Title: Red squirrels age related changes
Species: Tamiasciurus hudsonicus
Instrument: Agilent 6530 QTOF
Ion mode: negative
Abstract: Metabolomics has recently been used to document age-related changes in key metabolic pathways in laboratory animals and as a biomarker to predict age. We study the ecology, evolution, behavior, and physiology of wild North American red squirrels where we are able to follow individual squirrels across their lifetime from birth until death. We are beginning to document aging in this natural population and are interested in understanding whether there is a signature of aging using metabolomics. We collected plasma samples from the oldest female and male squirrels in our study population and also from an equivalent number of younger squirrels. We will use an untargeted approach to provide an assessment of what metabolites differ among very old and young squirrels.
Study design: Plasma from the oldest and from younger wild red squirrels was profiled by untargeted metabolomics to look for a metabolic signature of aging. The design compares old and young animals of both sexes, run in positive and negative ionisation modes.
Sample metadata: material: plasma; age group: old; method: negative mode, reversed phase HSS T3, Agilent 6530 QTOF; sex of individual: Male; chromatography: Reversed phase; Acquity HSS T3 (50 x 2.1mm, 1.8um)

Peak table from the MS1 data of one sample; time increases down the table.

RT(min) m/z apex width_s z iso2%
21.39 333.136 1.7e3 10 - -
21.39 160.842 1.5e3 26 - -
21.40 197.154 1.7e3 4 - -
21.41 512.301 8.8e3 3 1 9
21.41 536.302 3.0e3 4 - -
21.41 502.274 1.5e3 3 - -
21.42 681.387 9.8e3 5 1 12
21.42 317.212 2.8e3 4 1 -
21.42 575.355 1.4e3 4 1 -
21.43 267.147 2.5e3 15 - -
21.43 356.279 1.6e3 3 - -
21.44 337.236 2.5e3 5 1 -
21.44 625.359 1.7e3 9 1 28
21.44 269.211 6.6e3 4 1 -
21.44 311.222 3.1e3 13 1 -
21.44 309.200 1.8e3 7 1 -
21.44 553.251 1.6e3 11 - -
21.44 407.257 1.5e3 2 - -
21.45 651.411 8.4e3 4 1 13
21.45 267.192 4.7e3 4 - -
21.45 465.319 1.7e3 4 1 -
21.46 363.216 7.4e3 4 - -
21.46 353.187 2.5e3 3 - -
21.46 364.213 2.1e3 3 - -
21.46 505.347 1.5e3 5 - -
21.47 331.204 7.5e3 5 1 -
21.47 243.196 4.0e3 4 1 -
21.47 395.156 1.7e3 5 - -
21.47 110.976 1.7e3 52 - -
21.47 378.152 1.5e3 4 - -
21.47 431.204 1.4e3 4 - -
21.48 134.864 1.5e3 5 - -
21.49 633.400 5.7e3 4 1 19
21.49 501.301 2.0e3 3 - -
21.49 591.353 2.1e3 4 1 -
21.49 242.944 1.8e3 28 - -
21.49 480.282 1.6e3 16 - -
21.50 355.247 5.4e3 4 1 -
21.50 377.270 4.4e3 6 - -
21.50 595.381 2.2e3 7 1 -
21.50 289.121 1.5e3 16 - -
21.51 405.257 1.9e3 10 - -
21.52 511.291 1.0e4 4 1 13
21.52 319.226 3.7e3 6 1 -
21.52 283.227 3.0e3 6 1 -
21.53 317.211 2.8e3 7 1 -
21.53 637.361 2.2e3 5 1 -
21.54 537.378 8.8e3 4 1 -
21.54 387.238 6.8e3 4 1 -
21.54 410.194 4.6e3 6 - -
21.54 527.348 3.8e3 4 1 32
21.54 339.217 3.4e3 4 1 -
21.54 307.204 2.6e3 7 1 -
21.54 469.359 2.2e3 4 - -
21.54 391.272 1.6e3 6 1 -
21.55 288.620 4.0e3 39 - -
21.55 383.186 3.6e3 5 1 -
21.55 443.229 1.9e3 3 - -
21.55 276.160 1.6e3 4 - -
21.56 865.422 4.5e3 7 1 21
21.56 394.192 2.0e3 8 2 -
21.56 536.303 2.0e3 5 - -
21.56 461.277 1.8e3 3 1 -
21.57 775.388 9.0e3 7 1 15
21.57 269.212 7.2e3 3 1 -
21.57 357.209 3.5e3 4 - -
21.57 753.907 2.3e3 6 - -
21.57 410.696 1.8e3 6 - -
21.57 432.209 1.5e3 5 2 -
21.58 451.306 9.8e3 7 1 -
21.58 569.401 3.6e3 4 1 -
21.59 505.351 2.5e3 6 1 -
21.59 414.128 2.2e3 4 - -
21.59 421.173 1.9e3 4 - -
21.59 422.096 1.7e3 4 - -
21.59 467.295 5.8e3 3 1 36
21.59 477.321 5.6e3 4 1 -
21.59 353.190 5.2e3 4 1 39
21.59 395.159 4.0e3 3 - -
21.59 378.153 2.5e3 4 - -
21.59 613.443 2.2e3 2 - -
21.59 329.190 2.2e3 8 - -
21.59 421.099 1.5e3 5 - -
21.60 431.204 3.0e3 5 - -
21.60 420.093 2.7e3 4 - -
21.60 445.293 2.1e3 3 - -
21.60 425.187 2.0e3 7 - -
21.60 423.273 1.9e3 9 - -
21.60 455.247 1.7e3 11 - -
21.61 489.358 7.9e3 4 1 11
21.61 793.437 3.3e3 4 - -
21.61 621.393 2.3e3 4 - -
21.61 553.406 1.7e3 4 - -
21.62 577.408 1.6e3 3 - -
21.63 379.251 2.1e3 7 - -
21.63 579.278 1.8e3 4 - -
21.64 164.927 1.7e3 26 - -
21.64 299.152 1.4e3 15 - -
21.64 580.286 6.6e3 4 1 -
21.64 421.293 2.5e3 3 - -
